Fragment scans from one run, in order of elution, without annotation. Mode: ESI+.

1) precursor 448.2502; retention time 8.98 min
225.1489	10
231.1077	11
353.2164	13
370.2393	20
371.2265	26
372.2190	10
388.2430	100
388.2913	43
388.4030	11
389.2491	33

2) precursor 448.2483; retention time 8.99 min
231.1076	11
261.1350	16
353.2221	22
359.2165	10
370.2419	31
371.2229	39
372.2239	14
372.3352	10
388.2437	100
389.2567	26

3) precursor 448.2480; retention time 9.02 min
261.1415	11
270.1339	9
341.1999	13
352.2220	11
370.2361	33
371.2236	38
372.2308	10
372.3220	9
388.2470	100
389.2433	31

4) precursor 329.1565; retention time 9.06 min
69.0705	6
183.0852	7
185.1008	6
189.0510	8
215.1036	6
225.1283	13
255.1026	11
268.1124	6
311.1625	100
312.1696	11

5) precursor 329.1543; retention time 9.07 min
95.0860	5
207.0537	6
211.1189	6
213.0851	13
215.0998	5
242.0937	5
255.0984	14
311.1648	100
312.1712	14
313.1640	8

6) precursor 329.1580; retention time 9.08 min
69.0700	10
97.0987	9
189.0530	11
211.1161	8
213.0924	13
231.0673	8
245.0781	7
255.1038	16
311.1636	100
312.1715	21

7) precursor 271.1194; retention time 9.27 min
81.0670	25
107.0816	27
119.0475	33
153.0138	100
157.0690	31
171.0919	38
177.1319	27
185.0919	27
189.0534	42
215.0725	38

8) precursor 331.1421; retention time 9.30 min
159.0800	40
161.0939	25
168.0048	25
173.0582	47
177.0539	24
183.0283	100
201.0537	60
217.0509	37
231.0655	29
257.0794	28

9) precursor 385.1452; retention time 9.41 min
151.0764	100
152.0770	11
165.0564	20
189.0921	6
355.1527	4

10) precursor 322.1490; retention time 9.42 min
171.0800	7
199.1108	7
201.0883	9
243.0968	25
243.1462	15
269.1271	10
287.1282	100
288.1291	20
305.1318	35
306.1440	8

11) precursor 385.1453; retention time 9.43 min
151.0757	100
152.0791	10
165.0532	14
189.0890	6
355.1489	5

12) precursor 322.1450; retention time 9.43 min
170.0990	6
243.1019	32
244.1064	6
269.1236	6
270.1169	10
287.1298	100
288.1304	23
288.1724	6
289.1244	13
305.1404	26

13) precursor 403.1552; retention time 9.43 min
151.0772	26
161.0971	9
165.0547	100
166.0673	10
167.0677	6
179.0712	7
203.1051	16
217.0849	21
314.1168	7
355.1649	10

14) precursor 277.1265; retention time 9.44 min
159.0797	7
161.0605	84
162.0598	11
175.0748	14
199.1116	39
203.0700	8
215.1065	100
216.1111	18
217.1217	10
221.0839	10

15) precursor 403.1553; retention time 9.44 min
81.0336	14
151.0752	28
161.0956	8
165.0544	100
166.0573	8
189.0943	7
203.1049	9
205.0854	9
217.0856	23
340.1473	7

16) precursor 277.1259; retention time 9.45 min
157.0669	6
161.0597	100
162.0646	6
175.0791	12
199.1098	20
203.0691	7
215.1068	85
216.1123	15
217.1182	13
221.0775	13

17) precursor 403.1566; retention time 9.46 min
81.0349	7
151.0778	28
161.0918	12
165.0532	100
166.0554	12
203.1045	14
205.0863	9
217.0842	21
337.1348	8
355.1567	9

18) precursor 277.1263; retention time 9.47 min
157.0615	6
161.0595	100
162.0638	10
175.0749	12
197.0957	7
199.1108	22
215.1060	84
216.1075	14
217.1258	7
221.0814	10

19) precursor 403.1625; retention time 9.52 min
151.0746	58
161.0939	14
165.0532	100
166.0560	18
167.0654	14
189.0870	8
203.1078	28
205.0852	13
217.0852	35
355.1541	8

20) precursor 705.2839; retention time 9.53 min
177.0550	100
178.0602	14
339.1060	24
349.1777	5
349.3064	5

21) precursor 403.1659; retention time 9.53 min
81.0320	6
151.0746	41
165.0546	100
166.0598	11
203.1075	14
205.0871	8
217.0832	20
218.0925	6
314.1200	5
355.1498	8

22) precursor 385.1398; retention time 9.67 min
151.0747	100
152.0767	10
165.0538	21
189.0922	9
355.1557	8

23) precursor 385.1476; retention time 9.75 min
151.0749	100
152.0779	11
165.0536	24
189.0902	6
355.1511	7

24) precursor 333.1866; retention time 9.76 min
301.0425	5
316.0575	100
317.0605	66
318.0635	12
331.0816	48

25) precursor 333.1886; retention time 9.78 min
189.0915	7
316.0572	100
317.0617	70
318.0625	15
331.0840	49

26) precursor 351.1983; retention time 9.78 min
159.0798	17
161.0944	39
187.0767	18
189.0900	21
191.0701	15
201.1298	15
203.0680	16
205.0863	100
231.0990	33
315.1937	31

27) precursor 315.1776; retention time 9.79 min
147.0470	17
159.0810	20
161.0961	30
185.0914	14
187.0723	19
189.0898	100
190.0952	24
191.0712	15
231.1021	14
245.1125	17

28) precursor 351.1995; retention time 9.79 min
159.0809	16
161.0956	36
187.0745	16
187.1096	16
189.0914	19
205.0861	100
206.0881	12
231.1025	22
245.1169	12
315.1936	33

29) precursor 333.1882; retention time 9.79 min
147.0464	5
161.1008	10
187.0746	7
189.0909	26
205.0857	13
315.2002	5
316.0573	100
317.0620	54
318.0626	12
331.0816	45

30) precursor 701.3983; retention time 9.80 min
205.0851	26
271.2043	5
315.1947	100
316.1992	21
333.2063	72
334.2078	18
351.2164	47
352.2218	9

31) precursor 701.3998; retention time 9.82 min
205.0857	31
271.2051	6
315.1956	100
316.1993	19
333.2069	83
334.2101	16
351.2162	53
352.2195	11

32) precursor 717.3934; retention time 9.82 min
205.0860	36
207.0611	7
271.2092	8
315.1978	100
316.1959	24
333.2053	97
334.2075	19
349.2060	14
351.2177	53
352.2196	6

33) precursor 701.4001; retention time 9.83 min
205.0867	31
271.2082	6
315.1955	100
316.1995	19
333.2068	74
334.2100	18
351.2162	45
352.2199	10

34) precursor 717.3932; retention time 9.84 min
205.0844	29
207.0643	9
271.2069	5
315.1956	100
316.1971	22
333.2049	65
334.2088	17
349.1954	6
351.2182	34
352.2169	9

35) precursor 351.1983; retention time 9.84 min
161.0961	34
187.0741	19
189.0554	28
189.0894	20
191.0699	16
203.0706	30
205.0854	100
207.0634	23
231.1035	18
315.1935	24

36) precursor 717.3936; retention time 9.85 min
205.0856	29
207.0657	7
271.2058	9
315.1947	100
316.2002	21
333.2064	71
334.2112	15
349.2056	9
351.2172	44
352.2169	9

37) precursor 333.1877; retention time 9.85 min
161.0952	24
187.0782	15
189.0536	16
189.0920	62
205.0872	30
315.1928	27
316.0598	100
317.0633	61
318.0581	14
331.0805	52

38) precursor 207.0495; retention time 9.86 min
77.0372	17
79.0552	12
91.0532	11
93.0716	12
105.0685	65
115.0535	19
133.0645	58
143.0460	18
161.0596	61
189.0545	100

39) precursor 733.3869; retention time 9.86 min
207.0650	71
208.0668	10
331.1885	34
332.1961	8
333.2043	5
349.2004	100
350.2044	21
351.2176	4

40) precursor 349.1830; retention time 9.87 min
69.0700	21
189.0544	100
201.0549	16
203.0704	63
205.0849	48
207.0656	64
221.0819	30
229.0853	14
231.1010	13
315.1932	12

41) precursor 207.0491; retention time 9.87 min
79.0552	12
105.0708	58
115.0536	9
132.0633	6
133.0649	53
134.0709	6
143.0465	23
161.0611	40
189.0538	100
190.0570	12

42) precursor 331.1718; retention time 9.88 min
189.0530	7
189.0872	5
203.0725	7
205.0885	6
227.0968	5
255.0980	5
311.1592	6
312.1707	5
316.0565	100
317.0646	13

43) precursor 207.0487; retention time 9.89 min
77.0361	10
79.0531	14
93.0735	10
103.0508	10
105.0706	69
115.0524	11
133.0662	41
161.0594	66
162.0609	13
189.0551	100

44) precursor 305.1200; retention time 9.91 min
81.0717	11
187.0352	20
189.0531	35
213.0583	16
227.0825	11
241.1206	21
243.1035	16
269.1181	100
270.1183	14
287.1258	20

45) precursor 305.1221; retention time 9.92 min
187.0390	33
189.0532	30
207.0645	15
213.0542	25
227.0654	21
241.1192	40
243.0983	26
269.1203	100
270.1205	33
287.1308	19

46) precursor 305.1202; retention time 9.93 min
187.0390	28
189.0536	58
201.0547	20
203.0803	14
207.0657	18
213.0547	28
241.1215	35
269.1164	100
270.1217	28
287.1265	31

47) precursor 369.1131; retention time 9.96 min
135.0434	17
149.0242	16
151.0750	100
152.0813	12
173.0605	6
201.0513	5
339.1195	9

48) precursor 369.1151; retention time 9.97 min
107.0597	4
135.0442	12
149.0237	11
151.0770	100
151.1387	5
152.0799	11
173.0729	8
203.0699	8
339.1197	9

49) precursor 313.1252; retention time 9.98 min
159.0922	18
189.0986	21
191.0662	21
197.0633	18
227.1022	21
285.1436	100
286.1487	21

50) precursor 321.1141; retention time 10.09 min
67.0543	9
109.0999	9
241.0849	41
242.0955	9
247.0640	7
259.0943	11
267.0948	7
285.1111	20
303.1211	100
304.1225	19

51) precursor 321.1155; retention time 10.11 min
109.1012	6
193.0906	4
241.0851	43
242.0940	4
247.0649	4
259.0961	7
267.1068	6
285.1140	27
303.1247	100
304.1275	25

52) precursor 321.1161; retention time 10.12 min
193.0859	7
215.1060	9
241.0858	42
242.0866	6
247.0617	5
259.0986	10
267.1071	8
285.1110	23
303.1232	100
304.1258	15

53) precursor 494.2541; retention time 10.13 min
86.0614	100
87.0424	16
104.0685	81
221.0798	32
231.1224	12
313.1782	29
314.1823	13
331.1890	42
373.1986	12
476.2667	17

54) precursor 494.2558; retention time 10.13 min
86.0600	99
104.0716	100
203.0698	72
221.0830	81
287.1976	29
313.1818	57
331.1937	58
373.2184	24
416.2454	23
476.2621	26

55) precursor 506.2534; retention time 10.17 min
70.0633	33
116.0693	100
203.0548	8
221.0762	12
373.2156	10
428.2344	13
429.2464	16
446.2467	13
488.2642	22
489.2793	10

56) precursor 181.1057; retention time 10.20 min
77.0383	21
79.0538	30
81.0686	23
91.0552	22
93.0699	64
95.0848	36
107.0846	100
121.1002	40
135.1162	54
163.1124	21

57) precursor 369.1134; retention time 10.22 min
135.0439	100
136.0468	9
149.0234	5
151.0755	27
165.0553	19
189.0931	7
219.1044	4
339.1190	10

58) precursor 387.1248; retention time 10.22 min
135.0434	25
136.0488	9
149.0208	9
151.0751	17
157.0684	10
165.0555	100
166.0562	14
189.0915	7
201.0557	8
217.0813	11

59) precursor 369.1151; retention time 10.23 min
135.0441	100
136.0472	12
151.0761	16
165.0558	15
189.0918	6
339.1241	8

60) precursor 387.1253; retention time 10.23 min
135.0420	26
149.0226	15
151.0741	27
157.0607	6
165.0553	100
166.0577	16
201.0548	7
217.0858	8
321.1118	6
339.1230	10

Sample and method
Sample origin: Eremophila papillata
MS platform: micrOTOF-Q II
Sample: phylogenetic clade: h14; material: leaf extract; setting: eremean
Study: Plant tribe Myoporeae: 291 species and subspecies
Tags: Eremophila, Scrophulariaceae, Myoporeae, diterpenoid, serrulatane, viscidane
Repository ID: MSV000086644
